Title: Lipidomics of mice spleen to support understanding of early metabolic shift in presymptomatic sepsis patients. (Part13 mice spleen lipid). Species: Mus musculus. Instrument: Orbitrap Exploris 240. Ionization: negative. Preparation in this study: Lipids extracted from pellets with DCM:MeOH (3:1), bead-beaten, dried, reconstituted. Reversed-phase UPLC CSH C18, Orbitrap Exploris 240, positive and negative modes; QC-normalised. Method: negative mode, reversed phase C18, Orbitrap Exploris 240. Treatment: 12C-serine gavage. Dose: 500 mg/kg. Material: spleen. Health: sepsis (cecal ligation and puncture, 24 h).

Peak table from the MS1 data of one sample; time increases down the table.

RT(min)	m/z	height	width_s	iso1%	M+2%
6.17	894.154	4.9e5	5	83	53
6.17	998.044	3.0e5	8	-	-
6.17	921.105	2.2e5	7	89	108
6.17	298.047	2.2e5	4	-	-
6.17	803.104	2.0e5	5	54	65
6.17	981.134	1.5e5	9	-	-
6.17	923.178	1.5e5	8	-	-
6.17	655.158	1.3e5	4	-	-
6.17	638.834	1.1e5	6	-	-
6.17	421.226	1.1e5	21	-	-
6.17	1044.119	9.8e4	7	-	-
6.18	1018.085	5.2e5	9	-	-
6.18	921.180	2.4e5	10	-	-
6.18	919.183	2.4e5	9	-	-
6.18	911.194	1.9e5	6	76	97
6.18	965.109	1.6e5	10	-	-
6.18	991.106	1.6e5	10	-	-
6.18	954.175	1.5e5	4	-	-
6.18	1003.087	1.5e5	9	-	-
6.18	859.534	1.5e5	7	-	-
6.19	954.076	2.8e5	10	-	-
6.19	1027.115	2.6e5	8	88	-
6.19	989.108	2.0e5	10	-	-
6.19	248.900	1.6e5	11	-	-
6.19	294.885	1.5e5	24	-	-
6.20	993.050	4.6e5	11	-	-
6.20	992.049	4.2e5	12	-	-
6.20	992.188	2.6e5	9	82	-
6.20	446.905	9.4e4	5	-	-
6.21	994.048	7.5e5	11	74	-
6.21	964.193	1.7e5	8	71	-
6.22	823.549	5.0e5	6	-	-
6.22	997.046	2.9e5	12	-	-
6.22	983.078	2.3e5	9	-	-
6.22	1036.087	1.2e5	3	-	-
6.22	489.829	9.7e4	6	-	-
6.23	980.077	3.4e5	12	-	-
6.25	790.071	1.0e5	3	-	-
6.26	769.148	2.2e5	5	49	-
6.26	778.044	1.6e5	5	-	-
6.26	780.042	1.3e5	5	-	-
6.27	788.073	1.4e5	3	-	-
6.27	846.011	1.3e5	7	-	-
6.28	806.041	2.2e5	7	-	-
6.28	771.517	1.3e5	10	-	-
6.28	843.070	1.1e5	7	-	-
6.30	522.083	4.8e5	6	-	-
6.30	771.146	4.3e5	7	52	59
6.30	816.071	2.4e5	7	-	-
6.30	831.043	2.4e5	7	81	99
6.30	773.068	2.3e5	7	-	-
6.30	1369.348	2.2e5	3	62	72
6.30	757.172	2.0e5	7	-	-
6.30	807.042	1.8e5	6	-	-
6.30	524.080	1.5e5	7	-	-
6.30	834.116	1.4e5	7	-	-
6.30	720.191	1.1e5	7	-	-
6.30	326.187	1.0e5	7	-	-
6.31	611.133	7.1e5	6	57	34
6.31	755.174	3.5e5	7	-	-
6.31	817.072	2.5e5	6	-	-
6.31	1367.351	1.8e5	3	85	-
6.31	775.067	1.6e5	6	-	-
6.31	776.065	1.5e5	5	-	-
6.31	841.071	1.3e5	8	-	-
6.31	849.122	1.3e5	7	70	-
6.31	754.178	1.1e5	5	-	-
6.31	720.107	1.0e5	5	-	-
6.31	867.131	9.8e4	4	-	-
6.31	766.095	9.7e4	8	-	-
6.32	871.533	3.2e5	6	56	-
6.32	868.047	3.0e5	5	60	71
6.32	742.154	2.9e5	7	54	54
6.32	813.193	2.0e5	5	52	-
6.32	753.541	1.9e5	7	59	-
6.32	832.116	1.8e5	3	-	-
6.32	844.149	1.6e5	6	-	-
6.32	843.149	1.5e5	6	-	-
6.32	842.072	1.5e5	7	-	-
6.32	817.534	1.1e5	7	-	-
6.33	523.080	3.2e5	6	-	-
6.33	756.175	3.0e5	6	-	-
6.33	962.533	2.0e5	6	-	-
6.33	639.127	2.0e5	5	-	-
6.33	942.021	2.0e5	7	-	-
6.33	768.188	1.8e5	7	64	-
6.33	1024.504	1.7e5	7	-	-
6.33	774.069	1.5e5	7	-	-
6.33	878.076	1.4e5	6	-	-
6.33	835.116	1.1e5	7	-	-
6.34	1009.132	1.6e5	7	-	-
6.34	881.154	1.5e5	6	-	-
6.34	1008.149	1.2e5	6	-	-
6.34	377.273	1.1e5	10	-	-
6.35	894.547	6.2e5	6	45	-
6.35	727.107	5.0e5	5	71	82
6.35	956.517	3.1e5	7	56	-
6.35	812.545	2.3e5	6	53	-
6.35	964.076	2.3e5	6	-	-
6.35	855.132	2.0e5	6	63	-
6.35	1010.126	1.7e5	5	-	-
6.35	1029.050	1.4e5	4	84	67
6.35	808.511	1.3e5	12	-	-
6.35	346.018	1.3e5	12	-	-
6.35	223.840	1.2e5	11	-	-
6.35	878.521	1.2e5	3	-	-
6.35	489.829	1.0e5	9	-	-
6.35	885.550	1.0e5	5	-	-
6.36	933.125	5.1e5	7	73	72
6.36	893.155	4.5e5	6	71	60
6.36	221.025	3.2e5	18	-	-
6.36	880.154	1.6e5	7	-	-
6.36	932.150	1.5e5	7	-	-
6.36	816.531	1.5e5	8	-	-
6.36	884.518	9.3e4	3	-	-
6.37	952.051	4.3e5	7	83	107
6.37	341.049	2.8e5	18	-	-
6.37	944.020	2.3e5	8	69	45
6.37	853.134	1.7e5	5	85	-
6.37	225.897	1.6e5	9	-	-
6.37	1007.148	1.6e5	7	-	-
6.37	931.147	1.5e5	7	-	-
6.37	843.545	1.5e5	7	57	-
6.37	943.023	1.2e5	7	-	-
6.38	217.866	2.0e5	13	-	-
6.38	784.512	1.8e5	11	63	-
6.40	219.845	7.2e5	18	-	-
6.40	221.842	4.7e5	16	-	-
6.40	712.492	2.4e5	8	53	18
6.40	229.874	1.4e5	16	-	-
6.42	207.837	4.1e5	16	-	-
6.42	255.822	2.0e5	12	-	-
6.42	502.138	1.7e5	16	-	-
6.42	492.109	1.3e5	9	27	-
6.42	219.892	1.2e5	10	-	-
6.42	297.869	9.4e4	10	-	-
6.43	205.840	4.1e5	12	-	-
6.43	504.135	1.2e5	14	30	-
6.44	261.892	2.0e5	12	-	-
6.44	209.834	1.4e5	15	-	-
6.44	252.996	9.4e4	9	-	-
6.45	215.868	3.1e5	12	-	-
6.45	229.920	1.9e5	13	-	-
6.45	257.819	1.9e5	15	-	-
6.45	239.949	1.7e5	16	-	-
6.45	303.939	1.3e5	12	-	-
6.45	231.917	1.2e5	15	-	-
6.45	231.932	1.2e5	9	-	-
6.45	352.853	1.2e5	3	-	-
6.45	221.889	1.1e5	16	-	-
6.45	313.968	9.4e4	8	-	-
6.46	263.889	1.5e5	12	-	-
6.47	308.908	9.6e4	10	-	-
6.48	494.106	1.3e5	14	-	-
6.50	869.554	7.2e5	6	59	-
6.51	771.145	6.6e5	6	65	-
6.51	871.045	3.2e5	5	-	-
6.53	773.533	6.6e5	7	55	-
6.53	876.574	6.2e5	6	63	-
6.53	878.075	6.1e5	7	-	-
6.53	826.100	5.2e5	5	44	-
6.53	841.072	5.2e5	5	-	-
6.53	842.147	4.4e5	7	-	-
6.53	805.137	2.2e5	3	-	-
6.53	801.548	2.0e5	3	-	-
6.53	227.492	1.9e5	8	-	-
6.54	831.042	6.0e5	4	-	-
6.54	833.041	4.2e5	5	-	-
6.54	743.156	3.6e5	4	-	-
6.54	1422.263	2.7e5	3	110	-
6.54	781.067	2.5e5	7	-	-
6.54	835.042	2.1e5	3	-	-
6.55	773.143	5.4e5	7	-	-
6.55	754.177	5.2e5	5	-	-
6.55	842.070	5.0e5	4	70	45
6.55	806.041	3.6e5	5	77	-
6.55	849.121	3.6e5	7	60	-
6.55	766.094	2.8e5	5	-	-
6.55	736.492	2.5e5	5	-	-
6.56	868.047	6.6e5	6	78	106
6.56	203.074	5.8e5	7	-	-
6.56	751.161	5.7e5	8	-	-
6.56	879.077	5.6e5	6	73	-
6.56	611.132	4.5e5	7	-	-
6.56	843.147	4.3e5	5	55	-
6.56	201.071	3.5e5	7	-	-
6.56	742.155	2.4e5	6	-	-
6.56	753.155	2.4e5	5	-	-
6.56	835.117	2.2e5	6	-	-
6.56	783.060	1.9e5	7	-	-
6.56	321.904	1.6e5	15	-	-
6.57	594.184	7.3e5	6	-	-
6.57	661.110	6.6e5	5	51	52
6.57	567.089	4.3e5	5	-	-
6.57	788.542	4.0e5	3	-	-
6.57	768.188	2.5e5	5	-	-
6.58	594.060	6.8e5	6	-	-
6.58	227.496	3.0e5	3	-	-
6.58	570.846	2.2e5	14	-	-
6.59	752.160	2.5e5	6	-	-
